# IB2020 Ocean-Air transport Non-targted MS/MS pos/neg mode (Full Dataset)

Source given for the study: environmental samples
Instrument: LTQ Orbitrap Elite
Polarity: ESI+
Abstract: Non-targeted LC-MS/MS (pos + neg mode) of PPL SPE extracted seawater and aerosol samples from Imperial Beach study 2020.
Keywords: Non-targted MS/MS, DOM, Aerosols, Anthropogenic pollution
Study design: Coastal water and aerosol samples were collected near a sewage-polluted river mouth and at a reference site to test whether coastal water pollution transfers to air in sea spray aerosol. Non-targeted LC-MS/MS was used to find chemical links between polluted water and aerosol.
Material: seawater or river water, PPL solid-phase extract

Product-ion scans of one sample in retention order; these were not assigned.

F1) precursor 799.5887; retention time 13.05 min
104.1067 / 1%
571.3754 / 2%
572.3805 / 1%
599.4077 / 2%
600.4117 / 1%
797.5682 / 1%
799.5847 / 100%

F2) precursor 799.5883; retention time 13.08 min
571.3770 / 2%
572.3753 / 1%
599.4096 / 2%
600.4103 / 1%
797.5677 / 2%
799.5839 / 100%

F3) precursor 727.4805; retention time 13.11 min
527.1890 / 1%
727.4755 / 100%

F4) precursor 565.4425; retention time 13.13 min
565.4404 / 100%

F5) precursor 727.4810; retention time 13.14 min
527.1849 / 1%
727.4744 / 100%

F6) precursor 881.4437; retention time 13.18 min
270.9839 / 46%
271.9875 / 6%
272.9821 / 4%
288.9946 / 5%
321.1781 / 20%
322.1815 / 9%
323.1931 / 22%
324.1971 / 8%
329.0253 / 27%
330.0287 / 5%
603.2164 / 100%
604.2199 / 82%
605.2297 / 86%
606.2350 / 59%
607.2336 / 15%
881.4393 / 29%

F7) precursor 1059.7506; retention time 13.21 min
51.0716 / 1%
57.0352 / 1%
64.9711 / 1%
68.0198 / 1%
102.1271 / 1%
141.8327 / 1%
215.0158 / 1%
227.1990 / 2%
273.2223 / 1%
303.2752 / 1%
309.2737 / 2%
310.1668 / 1%
757.4172 / 1%
776.3875 / 2%
777.0819 / 1%
835.9578 / 1%
921.2637 / 1%
954.2142 / 2%
985.7698 / 1%
1025.7053 / 3%
1059.7438 / 100%

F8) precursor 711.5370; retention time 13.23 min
483.3248 / 1%
511.3560 / 1%
711.5330 / 100%

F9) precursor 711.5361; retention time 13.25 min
711.5335 / 100%

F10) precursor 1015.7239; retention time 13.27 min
981.7098 / 3%
982.6912 / 1%
1015.7180 / 100%

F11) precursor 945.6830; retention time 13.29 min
945.6769 / 100%
945.8403 / 4%
945.9120 / 4%

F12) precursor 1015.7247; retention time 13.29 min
57.0194 / 1%
63.9479 / 1%
70.0435 / 1%
135.1745 / 1%
177.8571 / 1%
227.1981 / 2%
309.2754 / 2%
317.2783 / 1%
379.1721 / 1%
382.6591 / 1%
513.8444 / 1%
535.5663 / 1%
555.6866 / 1%
656.7326 / 1%
760.6059 / 1%
778.2698 / 1%
802.4145 / 1%
967.8936 / 1%
981.6850 / 3%
1015.7187 / 100%

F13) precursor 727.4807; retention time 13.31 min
727.4764 / 100%

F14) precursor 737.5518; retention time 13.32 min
198.9744 / 1%
455.2949 / 1%
537.3702 / 1%
736.0016 / 1%
737.5486 / 100%

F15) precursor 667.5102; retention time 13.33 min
311.2925 / 1%
667.5076 / 100%

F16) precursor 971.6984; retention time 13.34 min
937.6884 / 2%
938.6998 / 1%
971.6939 / 100%

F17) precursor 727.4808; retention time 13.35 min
641.3631 / 1%
727.4764 / 100%

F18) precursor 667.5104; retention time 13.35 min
311.2917 / 1%
312.2965 / 1%
667.5074 / 100%

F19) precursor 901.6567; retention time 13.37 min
108.8543 / 12%
121.0358 / 15%
128.8509 / 19%
139.1315 / 12%
145.0586 / 14%
423.2450 / 15%
477.9430 / 15%
481.7093 / 14%
494.0590 / 15%
868.6229 / 26%
896.7733 / 12%
901.6577 / 100%

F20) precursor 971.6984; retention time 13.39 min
69.9690 / 2%
90.9307 / 1%
111.8908 / 1%
127.1241 / 1%
132.0764 / 1%
145.0259 / 1%
160.8171 / 1%
170.1317 / 1%
217.9165 / 1%
258.8200 / 1%
353.8397 / 1%
470.5233 / 1%
643.5963 / 2%
703.6967 / 2%
971.6931 / 100%

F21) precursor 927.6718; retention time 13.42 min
893.6600 / 1%
894.6458 / 1%
927.6674 / 100%

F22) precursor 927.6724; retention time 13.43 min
893.6537 / 1%
927.6671 / 100%

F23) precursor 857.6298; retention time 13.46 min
857.6265 / 100%
857.8326 / 3%

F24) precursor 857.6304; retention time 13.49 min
857.6256 / 100%

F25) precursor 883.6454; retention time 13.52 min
883.6408 / 100%
883.7887 / 4%
883.8551 / 4%

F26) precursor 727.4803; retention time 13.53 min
641.3613 / 1%
727.4766 / 100%

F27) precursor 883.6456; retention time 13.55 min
883.6415 / 100%

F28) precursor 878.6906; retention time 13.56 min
227.1990 / 100%
228.2023 / 8%
309.2766 / 85%
310.2799 / 10%

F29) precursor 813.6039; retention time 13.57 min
813.6005 / 100%
813.7290 / 3%
813.7907 / 4%

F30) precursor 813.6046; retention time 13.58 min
813.6006 / 100%
813.7297 / 3%
813.7908 / 3%

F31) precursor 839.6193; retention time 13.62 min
839.6155 / 100%

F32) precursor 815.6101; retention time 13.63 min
67.9857 / 1%
115.0850 / 1%
279.9935 / 1%
339.6694 / 1%
445.8972 / 1%
491.1632 / 1%
568.2385 / 1%
602.2760 / 1%
644.1374 / 1%
815.6066 / 100%

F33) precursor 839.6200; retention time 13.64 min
839.6158 / 100%
839.7517 / 4%
839.8153 / 4%

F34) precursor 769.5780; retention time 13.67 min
769.5741 / 100%

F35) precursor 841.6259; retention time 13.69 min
72.9426 / 2%
92.0367 / 2%
125.0582 / 2%
125.8762 / 2%
205.0338 / 2%
214.1686 / 2%
227.1971 / 7%
228.2027 / 2%
244.1226 / 2%
250.1974 / 2%
300.7390 / 2%
530.7095 / 2%
568.2961 / 2%
600.0662 / 2%
658.6783 / 2%
689.2238 / 3%
738.8770 / 2%
745.0072 / 2%
755.4576 / 2%
765.1842 / 3%
805.5959 / 3%
841.6216 / 100%

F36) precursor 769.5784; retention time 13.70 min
769.5757 / 100%

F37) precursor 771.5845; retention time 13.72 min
770.5775 / 100%
770.7524 / 3%
771.5811 / 94%
771.7577 / 3%

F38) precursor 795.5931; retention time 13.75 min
227.1988 / 1%
513.3300 / 1%
795.5901 / 100%

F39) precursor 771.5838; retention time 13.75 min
50.0374 / 1%
125.8727 / 1%
232.8406 / 1%
233.2042 / 1%
260.0773 / 1%
291.1242 / 1%
327.1552 / 1%
389.3880 / 1%
406.3250 / 1%
433.4620 / 1%
455.9829 / 1%
500.2959 / 1%
509.1953 / 1%
531.1314 / 1%
701.6622 / 1%
722.9932 / 1%
743.1629 / 1%
771.5827 / 100%

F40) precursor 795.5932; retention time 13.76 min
795.5900 / 100%
795.7167 / 3%
795.7742 / 3%

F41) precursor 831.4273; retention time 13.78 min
270.9840 / 26%
273.1781 / 12%
288.9940 / 4%
321.1779 / 14%
329.0255 / 14%
555.2171 / 100%
556.2200 / 26%
557.2179 / 6%
603.2169 / 65%
604.2199 / 21%
605.2162 / 4%
831.4235 / 59%

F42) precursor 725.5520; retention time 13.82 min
725.5481 / 100%
725.7084 / 3%

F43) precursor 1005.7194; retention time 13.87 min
54.9076 / 1%
54.9105 / 1%
59.9203 / 1%
74.9895 / 1%
125.9195 / 1%
131.0637 / 1%
146.1063 / 1%
186.1165 / 1%
241.2496 / 1%
246.2121 / 1%
312.2631 / 1%
340.3175 / 1%
343.1963 / 1%
349.8000 / 1%
359.9062 / 1%
528.2678 / 1%
581.6996 / 1%
709.6426 / 2%
712.0108 / 1%
830.5118 / 1%
882.9960 / 1%
1005.7142 / 100%

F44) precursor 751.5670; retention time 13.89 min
227.1993 / 3%
751.5646 / 100%

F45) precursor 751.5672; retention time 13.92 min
227.1997 / 1%
751.5649 / 100%

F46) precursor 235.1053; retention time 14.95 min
111.0528 / 17%
133.1009 / 3%
149.0957 / 2%
151.0379 / 48%
151.0750 / 2%
161.0591 / 2%
161.0963 / 3%
161.1319 / 2%
175.0746 / 3%
175.1109 / 4%
179.1055 / 3%
189.0907 / 3%
189.1270 / 4%
193.0853 / 2%
193.1219 / 3%
203.1062 / 2%
207.0528 / 8%
207.1151 / 2%
217.0850 / 4%
217.1211 / 4%
217.1569 / 2%
235.1054 / 100%

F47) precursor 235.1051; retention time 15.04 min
111.0527 / 18%
147.0792 / 2%
151.0379 / 48%
161.0950 / 2%
161.1311 / 1%
165.0891 / 2%
175.0752 / 3%
175.1101 / 3%
179.1053 / 2%
189.0884 / 3%
189.1268 / 3%
193.1211 / 2%
207.0992 / 3%
217.0840 / 3%
217.1199 / 6%
217.1565 / 1%
235.1042 / 100%

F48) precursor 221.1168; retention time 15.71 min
56.0716 / 3%
109.0639 / 4%
133.0640 / 3%
133.0999 / 2%
137.0587 / 4%
161.0598 / 3%
161.0953 / 11%
165.0534 / 23%
174.1469 / 3%
175.0745 / 6%
175.1106 / 9%
175.1475 / 2%
179.0693 / 4%
179.1051 / 21%
193.0842 / 5%
193.0989 / 2%
193.1218 / 6%
193.1571 / 3%
195.0968 / 2%
203.0695 / 6%
203.1052 / 11%
221.1141 / 100%
